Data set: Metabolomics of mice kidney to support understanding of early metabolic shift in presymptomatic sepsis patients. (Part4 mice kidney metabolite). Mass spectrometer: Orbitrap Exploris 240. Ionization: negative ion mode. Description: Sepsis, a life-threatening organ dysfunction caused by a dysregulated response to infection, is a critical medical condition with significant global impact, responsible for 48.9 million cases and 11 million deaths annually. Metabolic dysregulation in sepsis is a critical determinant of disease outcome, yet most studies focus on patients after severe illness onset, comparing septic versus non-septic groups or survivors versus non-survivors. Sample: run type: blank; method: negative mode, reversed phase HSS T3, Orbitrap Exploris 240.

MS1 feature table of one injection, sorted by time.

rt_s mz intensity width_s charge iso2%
520 398.887 5.0e4 65 - -
520 186.114 3.8e4 5 - -
520 372.901 3.4e4 7 - -
520 210.916 3.2e4 11 - -
520 657.749 3.2e4 14 - -
520 325.833 2.7e4 14 - -
521 593.795 4.7e4 61 - -
521 254.891 3.0e4 18 - -
521 678.795 3.0e4 5 - -
521 185.911 2.8e4 4 - -
521 738.767 2.8e4 4 - -
521 319.890 2.7e4 4 - -
521 200.852 2.1e4 6 - -
521 157.967 2.0e4 4 - -
521 448.132 8.7e4 3 - -
521 458.161 7.8e4 3 - -
521 180.879 4.7e4 11 - -
521 686.752 4.6e4 17 - -
521 171.879 4.6e4 48 - -
521 670.780 4.3e4 27 - -
521 325.906 4.3e4 5 - -
521 393.894 3.9e4 32 - -
521 210.884 3.9e4 5 - -
521 666.841 3.7e4 7 - -
521 218.952 2.1e4 6 - -
522 281.902 8.4e4 56 - -
522 180.906 7.8e4 59 - -
522 175.962 6.1e4 5 - -
522 190.934 5.8e4 72 - -
522 222.901 4.8e4 70 - -
522 141.913 4.5e4 55 - -
522 586.818 3.3e4 11 - -
522 172.909 3.3e4 9 - -
522 622.706 3.2e4 15 - -
522 556.720 3.2e4 7 - -
522 384.874 2.6e4 7 - -
522 624.804 2.5e4 9 - -
522 464.880 2.3e4 5 - -
523 589.761 5.1e4 70 - -
523 178.911 4.3e4 42 - -
523 207.976 4.1e4 55 - -
523 124.891 3.5e4 26 - -
523 588.898 3.2e4 9 - -
523 195.874 3.0e4 8 - -
523 489.826 2.6e4 9 - -
523 344.864 2.4e4 6 - -
523 223.901 9.2e4 7 - -
523 524.849 9.1e4 67 - -
523 514.893 8.1e4 69 - -
523 620.764 6.4e4 23 - -
523 470.838 5.2e4 51 - -
523 126.874 4.6e4 7 - -
523 251.852 4.0e4 42 - -
523 342.825 3.6e4 11 - -
523 644.850 3.1e4 9 - -
524 163.929 7.4e4 41 - -
524 573.788 3.4e4 12 - -
524 436.132 3.3e4 16 - -
524 216.870 2.5e4 5 - -
524 455.786 2.5e4 7 - -
524 728.811 2.4e4 6 - -
525 190.888 3.6e4 30 - -
525 624.756 3.2e4 11 - -
525 130.940 3.1e4 40 - -
525 474.193 2.9e4 5 - -
525 231.871 2.6e4 4 - -
525 173.909 5.9e4 64 - -
525 338.874 5.7e4 5 - -
525 121.923 3.9e4 41 - -
525 191.946 3.0e4 6 - -
527 355.158 9.4e4 7 - -
527 367.906 8.7e4 35 - -
527 413.194 6.7e4 5 - -
527 683.256 8.6e4 5 - -
527 186.113 5.9e4 9 - -
527 442.166 5.8e4 5 - -
527 570.209 5.6e4 5 - -
528 509.236 1.0e5 3 - -
528 495.267 9.7e4 5 - -
528 611.156 9.5e4 4 - -
528 755.178 8.0e4 5 - -
528 907.572 6.3e4 3 - -
528 629.220 5.9e4 3 - -
528 297.925 5.8e4 15 - -
528 141.936 4.9e4 8 - -
529 833.539 9.8e4 3 - -
529 128.950 9.2e4 5 - -
529 627.150 9.2e4 4 - -
529 751.512 8.6e4 3 - -
529 340.203 8.0e4 6 - -
529 114.329 7.9e4 3 - -
529 136.863 7.8e4 6 - -
529 353.200 7.1e4 3 - -
529 189.940 6.9e4 5 - -
529 471.261 6.9e4 5 - -
529 208.921 6.5e4 5 - -
529 763.198 6.0e4 5 - -
529 168.989 5.8e4 6 - -
529 293.178 5.8e4 4 - -
529 187.097 5.5e4 5 - -
529 84.991 9.0e4 5 - -
529 185.947 8.8e4 5 - -
529 159.869 8.8e4 7 - -
529 761.197 8.1e4 6 - -
529 705.167 7.0e4 4 - -
529 793.135 5.8e4 6 - -
530 145.941 7.6e4 36 - -
530 217.952 7.4e4 7 - -
530 152.978 6.9e4 5 - -
531 300.920 9.2e4 7 - -
531 692.203 9.2e4 6 - -
531 393.249 8.8e4 3 - -
531 274.859 6.1e4 3 - -
532 302.874 3.4e4 3 - -
533 223.901 8.5e4 3 - -
533 275.906 5.1e4 161 - -
533 220.896 3.6e4 5 - -
533 325.833 2.5e4 7 - -
534 500.784 3.9e4 8 - -
534 162.934 3.7e4 24 - -
534 527.807 3.6e4 10 - -
534 688.752 3.6e4 6 - -
534 312.851 3.1e4 9 - -
534 650.869 3.0e4 6 - -
534 126.874 2.7e4 3 - -
534 244.884 2.6e4 10 - -
535 190.888 3.5e4 10 - -
535 181.862 3.1e4 5 - -
535 321.872 2.9e4 6 - -
535 417.848 2.6e4 5 - -
535 396.146 7.2e4 7 - -
535 593.074 5.4e4 5 - -
535 411.880 3.3e4 6 - -
535 130.940 3.0e4 9 - -
535 232.840 3.0e4 10 - -
535 102.957 2.8e4 5 - -
536 525.986 8.6e4 3 - -
536 518.041 6.5e4 3 - -
536 661.062 6.4e4 8 - -
536 503.067 5.0e4 3 - -
536 218.817 4.9e4 10 - -
536 313.837 4.4e4 11 - -
536 271.874 3.4e4 11 - -
536 294.880 3.4e4 6 - -
536 146.927 2.3e4 7 - -
537 525.087 1.0e5 4 - -
537 457.099 7.5e4 7 - -
537 515.131 7.2e4 5 - -
537 231.885 5.3e4 62 - -
537 117.929 5.1e4 7 - -
537 465.102 4.6e4 4 - -
537 301.815 4.6e4 5 - -
537 178.872 4.5e4 25 - -
537 254.891 4.1e4 12 - -
537 583.119 4.0e4 5 - -
537 124.891 3.8e4 22 - -
537 198.864 3.8e4 5 - -
537 186.934 3.4e4 7 - -
537 673.706 3.2e4 3 - -
537 202.867 2.9e4 7 - -
537 673.742 2.7e4 8 - -
537 334.907 2.7e4 12 - -
537 654.721 2.3e4 7 - -
537 488.117 4.1e4 3 - -
537 195.811 3.4e4 10 - -
537 210.916 2.8e4 9 - -
537 237.824 2.7e4 7 - -
537 310.842 2.6e4 7 - -
537 468.817 2.6e4 6 - -
538 285.853 4.3e4 10 - -
538 451.808 3.7e4 44 - -
538 357.922 3.5e4 13 - -
538 251.915 2.9e4 7 - -
538 669.750 2.6e4 6 - -
538 187.873 2.6e4 7 - -
539 297.827 4.5e4 57 - -
539 459.099 3.5e4 4 - -
539 220.814 3.4e4 7 - -
539 83.952 3.3e4 11 - -
539 342.825 3.3e4 14 - -
539 191.931 2.9e4 5 - -
539 218.868 2.5e4 6 - -
539 212.921 4.4e4 12 - -
539 657.716 4.1e4 7 - -
539 293.179 4.0e4 5 - -
539 251.852 3.5e4 7 - -
539 171.879 3.1e4 9 - -
539 573.789 3.0e4 16 - -
539 203.844 2.9e4 5 - -
539 622.707 2.8e4 8 - -
540 171.886 4.6e4 10 - -
540 219.845 4.4e4 48 - -
540 478.777 3.9e4 13 - -
540 464.880 3.0e4 14 - -
540 147.939 2.5e4 6 - -
540 292.883 4.8e4 10 - -
540 161.894 4.2e4 20 - -
540 218.952 3.5e4 4 - -
540 239.870 3.4e4 10 - -
540 144.910 3.3e4 10 - -
